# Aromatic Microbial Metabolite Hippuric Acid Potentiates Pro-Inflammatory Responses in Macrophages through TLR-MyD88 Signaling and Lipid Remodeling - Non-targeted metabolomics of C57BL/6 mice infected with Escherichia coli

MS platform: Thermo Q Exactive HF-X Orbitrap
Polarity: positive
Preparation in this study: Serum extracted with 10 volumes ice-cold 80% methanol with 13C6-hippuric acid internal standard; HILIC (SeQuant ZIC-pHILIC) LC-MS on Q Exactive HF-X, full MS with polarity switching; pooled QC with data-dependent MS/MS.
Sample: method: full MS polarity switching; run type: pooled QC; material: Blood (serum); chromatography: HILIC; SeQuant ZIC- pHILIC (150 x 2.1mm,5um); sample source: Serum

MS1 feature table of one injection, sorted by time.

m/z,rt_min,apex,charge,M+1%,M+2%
419.3162,9.02,6.5e5,-,-,-
229.1300,9.02,4.0e5,-,-,-
147.0907,9.04,4.6e6,-,-,-
147.0615,9.04,3.5e6,-,-,-
269.1154,9.04,9.0e5,-,-,-
308.0980,9.04,6.0e5,-,-,-
102.0916,9.04,3.9e5,-,-,-
117.0913,9.04,3.7e5,-,-,-
147.0717,9.06,5.3e6,-,-,-
56.0497,9.06,1.1e6,-,-,-
150.0271,9.06,9.3e5,-,-,-
170.0622,9.06,8.5e5,-,-,-
107.0706,9.06,7.3e5,-,-,-
147.0820,9.08,4.1e6,-,-,-
358.1647,9.08,2.8e6,-,-,-
147.0702,9.08,2.7e6,-,-,-
147.0845,9.08,2.5e6,-,-,-
146.5594,9.08,1.7e6,-,-,-
185.0328,9.08,1.2e6,-,-,-
102.0746,9.08,9.8e5,-,-,-
308.0916,9.08,7.4e5,-,-,-
472.1779,9.08,6.3e5,-,-,-
315.1155,9.08,5.6e5,-,-,-
84.0504,9.08,5.4e5,-,-,-
107.0607,9.08,5.0e5,-,-,-
225.1319,9.08,4.3e5,-,-,-
251.0473,9.08,4.2e5,-,-,-
75.0314,9.08,4.0e5,-,-,-
240.1528,9.08,3.9e5,-,-,-
349.0658,9.10,8.4e5,-,-,-
129.6201,9.10,7.5e5,-,-,-
662.8087,9.10,6.8e5,-,-,-
190.0715,9.12,3.4e6,-,-,-
147.5967,9.12,2.3e6,-,-,-
80.0497,9.12,2.3e6,-,-,-
85.0287,9.12,1.3e6,-,-,-
82.0654,9.12,9.3e5,-,-,-
130.4827,9.12,8.9e5,-,-,-
225.1238,9.12,6.5e5,-,-,-
225.0543,9.12,6.3e5,-,-,-
193.1341,9.12,5.4e5,-,-,-
115.0757,9.12,5.2e5,-,-,-
130.0627,9.14,2.3e6,-,-,-
315.1278,9.14,1.5e6,-,-,-
56.0499,9.14,1.1e6,-,-,-
85.0417,9.14,1.1e6,-,-,-
212.1497,9.14,1.0e6,-,-,-
130.0566,9.14,9.8e5,-,-,-
304.2487,9.14,8.1e5,-,-,-
112.0396,9.14,7.5e5,-,-,-
151.0483,9.14,6.3e5,-,-,-
265.0240,9.14,5.7e5,-,-,-
163.0757,9.14,5.0e5,-,-,-
95.0858,9.14,4.4e5,-,-,-
59.0367,9.14,4.2e5,-,-,-
85.0518,9.14,4.2e5,-,-,-
371.0478,9.14,4.1e5,-,-,-
130.0531,9.15,5.5e6,1,17,86
147.0915,9.15,5.5e6,-,-,-
147.0873,9.15,3.3e6,-,-,-
130.0388,9.15,2.0e6,-,-,-
147.0662,9.15,1.8e6,-,-,-
130.0590,9.15,1.3e6,-,-,-
662.3072,9.15,8.8e5,-,-,-
149.1176,9.15,7.6e5,-,-,-
84.0393,9.15,5.5e5,-,-,-
160.1084,9.15,4.9e5,-,-,-
84.0492,9.15,3.6e5,-,-,-
190.1190,9.17,4.7e6,-,-,-
152.1286,9.17,2.8e6,-,-,-
147.0678,9.17,2.7e6,-,-,-
130.0423,9.17,1.2e6,-,-,-
147.0569,9.17,1.1e6,-,-,-
132.1023,9.17,7.1e5,-,-,-
125.0713,9.17,5.5e5,-,-,-
130.0540,9.19,3.4e6,-,-,-
153.0775,9.19,1.6e6,-,-,-
89.0551,9.19,8.9e5,-,-,-
127.0869,9.19,7.1e5,-,-,-
136.0640,9.19,6.6e5,-,-,-
329.0057,9.19,6.2e5,-,-,-
191.0407,9.19,6.0e5,-,-,-
536.1662,9.19,5.4e5,-,-,-
154.0746,9.21,6.6e6,-,-,-
149.0578,9.21,4.7e6,-,-,-
88.0760,9.21,4.6e6,-,-,-
180.1023,9.21,5.3e5,-,-,-
130.0592,9.21,4.9e5,-,-,-
111.0556,9.21,4.7e5,-,-,-
256.1759,9.21,4.3e5,-,-,-
147.0936,9.23,1.8e6,-,-,-
249.1086,9.23,1.8e6,-,-,-
157.0612,9.23,9.2e5,-,-,-
87.0443,9.23,4.6e5,-,-,-
177.1238,9.25,6.2e5,-,-,-
230.0962,9.25,3.3e5,-,-,-
599.6155,9.27,4.5e6,3,77,-
155.0431,9.27,2.4e6,-,-,-
278.0810,9.27,8.1e5,-,-,-
111.0444,9.27,4.0e5,-,-,-
212.0881,9.27,4.0e5,-,-,-
460.1946,9.27,3.2e5,-,-,-
177.0251,9.27,2.7e5,-,-,-
266.1238,9.27,2.7e5,-,-,-
222.0799,9.29,2.8e6,1,9,-
245.1137,9.29,5.8e5,-,-,-
123.1171,9.29,3.8e5,-,-,-
449.9636,9.29,3.2e5,-,-,-
205.0534,9.29,3.2e5,-,-,-
122.0815,9.30,5.6e6,-,-,-
59.0607,9.30,4.5e6,-,-,-
262.0385,9.30,4.6e5,-,-,-
88.0759,9.32,4.8e6,-,-,-
87.0556,9.32,2.0e6,-,-,-
116.0345,9.32,1.3e6,-,-,-
163.0718,9.32,4.0e5,-,-,-
134.0582,9.32,3.2e5,-,-,-
205.0864,9.32,2.7e5,-,-,-
118.0866,9.34,7.3e6,-,-,-
76.0395,9.34,2.0e6,-,-,-
147.0741,9.34,9.1e5,-,-,-
160.9670,9.34,5.0e5,-,-,-
310.1138,9.34,3.6e5,-,-,-
246.9205,9.34,3.3e5,-,-,-
108.0447,9.34,3.0e5,-,-,-
176.0558,9.36,4.9e6,1,7,-
116.0709,9.36,3.5e6,1,6,-
158.0452,9.36,7.3e5,-,-,-
308.0916,9.36,3.8e5,-,-,-
565.9329,9.36,3.8e5,3,76,-
196.0808,9.36,3.7e5,-,-,-
133.0647,9.36,2.8e5,-,-,-
98.0603,9.38,3.1e6,1,5,-
216.0636,9.38,2.7e6,-,-,-
240.1428,9.38,6.1e5,-,-,-
238.0454,9.38,4.1e5,-,-,-
618.1474,9.38,3.1e5,-,-,-
88.0759,9.40,5.2e6,-,-,-
212.0893,9.40,1.0e6,-,-,-
215.0947,9.40,4.0e5,-,-,-
170.0929,9.40,3.0e5,-,-,-
155.0706,9.40,3.0e5,-,-,-
184.0688,9.40,2.9e5,-,-,-
122.0815,9.42,7.3e6,-,-,-
262.0511,9.42,1.4e6,-,-,-
185.1851,9.42,9.2e5,-,-,-
298.0530,9.42,6.9e5,-,-,-
204.1348,9.42,6.8e5,-,-,-
132.0659,9.42,4.7e5,-,-,-
176.1285,9.42,3.5e5,-,-,-
212.0702,9.42,3.4e5,-,-,-
152.0493,9.42,3.1e5,-,-,-
285.1198,9.44,3.3e6,1,12,-
110.0716,9.44,1.2e6,-,-,-
548.2504,9.44,1.1e6,-,-,-
190.0503,9.44,4.5e5,-,-,-
156.0772,9.45,2.0e6,-,-,-
79.0433,9.45,1.5e6,-,-,-
53.0231,9.45,1.3e6,-,-,-
457.1693,9.45,1.0e6,1,17,-
53.0235,9.45,9.9e5,-,-,-
168.0442,9.45,8.1e5,-,-,-
117.0662,9.45,4.9e5,-,-,-
213.0926,9.45,4.7e5,-,-,-
210.0881,9.45,3.1e5,-,-,-
175.1083,9.45,2.9e5,-,-,-
168.0693,9.45,2.7e5,-,-,-
171.1132,9.47,7.3e6,-,-,-
384.1156,9.47,2.5e6,1,18,-
83.0606,9.47,1.9e6,-,-,-
213.0953,9.47,8.8e5,-,-,-
229.0885,9.47,8.1e5,2,26,-
309.1297,9.47,2.8e5,-,-,-
88.0396,9.49,3.1e6,-,-,-
60.0447,9.49,3.0e6,-,-,-
547.5820,9.49,2.3e6,3,112,-
178.0714,9.49,9.2e5,-,-,-
252.0731,9.49,4.4e5,-,-,-
92.0467,9.49,3.5e5,-,-,-
255.1344,9.49,3.3e5,-,-,-
135.1019,9.51,6.6e6,-,-,-
150.0765,9.51,9.3e5,-,-,-
63.0485,9.51,3.5e5,-,-,-
212.1208,9.51,3.5e5,-,-,-
108.0544,9.51,3.3e5,-,-,-
208.0280,9.51,2.9e5,-,-,-
185.0427,9.51,2.7e5,-,-,-
98.9845,9.53,2.5e6,-,-,-
226.0385,9.53,8.9e5,-,-,-
241.1551,9.53,7.7e5,-,-,-
70.0652,9.53,7.5e5,-,-,-
231.0981,9.53,6.7e5,-,-,-
119.0585,9.53,6.4e5,-,-,-
164.0921,9.53,6.1e5,-,-,-
333.1409,9.53,5.7e5,-,-,-
278.0640,9.53,5.1e5,-,-,-
329.1494,9.53,4.6e5,-,-,-
548.5845,9.53,4.3e5,-,-,-
159.0721,9.53,3.7e5,-,-,-
88.0760,9.55,4.9e6,-,-,-
